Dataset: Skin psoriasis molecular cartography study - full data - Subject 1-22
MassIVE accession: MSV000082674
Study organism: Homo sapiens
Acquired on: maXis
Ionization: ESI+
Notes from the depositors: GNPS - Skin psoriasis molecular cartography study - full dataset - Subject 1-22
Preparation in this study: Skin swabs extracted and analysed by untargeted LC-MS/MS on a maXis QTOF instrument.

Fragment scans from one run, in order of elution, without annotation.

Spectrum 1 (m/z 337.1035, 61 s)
171.062	30
199.084	100
204.077	69
216.895	70
225.018	90
233.081	45
243.977	47
268.994	62
282.177	64
317.057	48
319.153	44
319.178	58

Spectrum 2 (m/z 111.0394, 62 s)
87.003	61
88.024	62
96.007	54
99.009	100
99.986	63

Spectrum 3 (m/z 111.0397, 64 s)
78.939	69
79.016	64
87.003	88
88.022	100
95.869	71
96.015	87
97.030	71
99.012	72

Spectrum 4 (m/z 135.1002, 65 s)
83.789	48
89.061	100
99.044	27
118.065	50

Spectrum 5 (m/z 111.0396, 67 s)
83.048	43
87.004	64
88.023	100
97.028	15
111.044	40

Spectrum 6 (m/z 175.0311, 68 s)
113.068	36
116.976	38
153.964	48
156.110	28
158.003	42
159.100	100

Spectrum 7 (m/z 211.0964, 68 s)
95.047	46
105.034	49
119.054	40
129.017	44
131.974	52
137.055	48
143.995	58
147.113	44
149.058	100
150.067	36
157.991	41
166.080	32
171.918	29
174.981	35
177.134	36
179.033	18
193.121	37
195.129	41

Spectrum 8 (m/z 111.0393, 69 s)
87.003	100
88.019	32
96.009	74
99.012	82
99.024	99
100.932	90
106.960	42

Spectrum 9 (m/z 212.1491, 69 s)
97.064	41
105.033	53
123.116	38
125.987	34
135.084	50
137.093	43
138.095	46
139.048	68
148.929	63
149.061	100
150.061	54
163.035	56
163.076	48
169.120	51
195.093	50
195.125	65
195.173	51
197.120	40

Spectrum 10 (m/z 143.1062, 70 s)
91.981	40
102.966	13
125.093	29
139.982	28
143.104	100

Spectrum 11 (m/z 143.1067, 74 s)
83.088	44
84.959	31
85.027	35
97.099	36
111.037	50
115.079	37
124.938	35
124.958	48
125.096	100
125.985	31
127.067	38
131.019	35
143.108	72

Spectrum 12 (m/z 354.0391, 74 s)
122.959	56
152.097	54
161.054	58
165.015	71
181.018	92
181.050	72
183.102	58
195.026	50
197.064	62
207.024	96
234.988	51
239.083	65
267.048	90
268.052	83
269.039	51
282.945	21
291.180	40
297.017	32
309.989	76
312.023	46
317.957	100
326.076	60
328.144	28
329.957	72
337.022	28

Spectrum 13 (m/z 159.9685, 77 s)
93.067	42
95.086	56
107.953	59
113.967	51
114.938	48
118.943	100
125.989	46
127.074	48
131.974	40
137.983	44
141.092	41
159.967	66

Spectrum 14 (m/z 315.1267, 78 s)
149.064	88
150.991	62
151.094	43
237.108	85
240.062	51
241.045	37
257.081	100
263.099	57
309.094	62
313.285	25

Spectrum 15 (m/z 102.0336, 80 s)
79.018	100
88.024	88
97.027	95
97.119	79

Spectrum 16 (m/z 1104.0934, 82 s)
153.180	19
180.860	33
183.100	100
183.131	67
184.101	48
224.131	32
337.124	27
368.990	29
560.018	22
561.972	30
647.448	38
664.766	34
767.914	31
769.904	56
774.528	16
834.289	11
848.399	44
878.033	41
881.111	28
888.491	36
908.315	34
922.026	22
943.978	52
1003.088	35
1003.881	32
1040.938	41
1055.936	18
1085.049	22

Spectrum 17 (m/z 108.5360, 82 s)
87.002	99
92.981	90
96.021	87
98.012	100
98.854	22
99.016	24

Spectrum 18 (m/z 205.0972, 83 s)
118.067	26
119.971	22
135.043	24
144.086	33
146.059	27
159.968	24
163.940	31
169.140	35
177.054	26
182.957	26
183.872	8
188.073	100
188.101	17
189.040	28
189.074	60
205.099	73

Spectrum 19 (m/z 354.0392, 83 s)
114.087	75
121.974	85
139.980	100
149.089	58
177.083	45
184.072	80
189.845	9
197.069	62
211.016	62
212.016	37
246.951	62
285.053	23
293.025	86
309.049	83
311.042	74
312.044	55
325.000	71
331.060	88
337.015	77

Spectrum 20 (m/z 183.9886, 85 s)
94.875	9
97.969	16
113.964	23
114.968	18
124.084	12
125.031	18
125.058	8
139.076	13
141.959	34
141.979	15
154.067	15
157.140	13
159.969	100
166.983	10
167.112	14
177.984	19

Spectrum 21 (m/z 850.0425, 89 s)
217.217	54
238.960	61
349.909	52
359.953	35
400.028	40
404.949	27
408.694	28
441.023	27
452.980	36
462.994	41
544.944	34
545.027	46
560.926	56
563.962	45
577.483	38
583.983	25
615.430	35
618.966	25
655.938	26
675.978	44
688.933	31
690.907	34
759.289	35
804.686	49
806.734	50
807.992	100
830.904	25
850.050	35

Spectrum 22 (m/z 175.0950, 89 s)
97.060	17
106.993	100
115.094	35
129.022	43
132.040	51
134.985	41
158.004	43
158.959	39
159.105	46

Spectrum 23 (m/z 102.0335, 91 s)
79.020	22
88.023	100
95.865	6
97.026	28
99.064	14
100.032	21

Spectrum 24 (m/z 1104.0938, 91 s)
165.091	29
183.100	100
184.106	19
201.111	18
538.964	12
542.945	34
557.503	23
661.100	8
673.074	24
686.061	15
716.865	23
719.385	3
747.568	21
830.887	27
840.945	18
859.051	14
859.727	23
915.295	9
920.649	24
943.970	24
963.326	24
1005.941	25
1069.538	25
1088.895	11

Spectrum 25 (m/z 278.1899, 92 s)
117.073	32
149.962	10
154.813	10
171.023	30
181.015	32
203.087	18
214.006	23
219.105	21
224.139	29
237.080	26
244.918	21
246.080	34
278.188	100

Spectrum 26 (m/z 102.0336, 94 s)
88.022	100

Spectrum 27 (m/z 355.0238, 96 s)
125.094	45
165.019	37
167.073	17
181.042	37
183.026	42
195.021	23
198.988	25
202.207	33
215.081	35
225.030	18
249.036	42
253.024	32
263.954	34
267.145	29
277.200	47
313.035	34
332.131	28
334.825	37
335.061	24
337.854	29
353.028	25
353.256	25
355.022	100

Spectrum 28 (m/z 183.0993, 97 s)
85.067	14
87.985	8
97.969	12
97.990	13
98.970	16
101.080	14
107.850	10
113.963	15
113.983	16
119.084	16
125.058	7
127.076	12
131.974	11
141.958	27
148.975	11
151.035	15
154.060	14
154.201	17
156.145	7
158.974	11
159.970	100
160.971	12
166.055	8
171.098	13
177.979	8
178.985	12
179.987	12
183.097	66

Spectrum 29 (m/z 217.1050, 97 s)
137.132	45
143.997	39
165.088	44
176.933	41
177.984	36
183.106	63
204.028	68
217.107	100

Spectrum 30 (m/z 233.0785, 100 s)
102.054	34
117.071	27
137.097	27
154.134	21
167.060	14
204.071	43
208.956	32
215.128	39
233.081	100
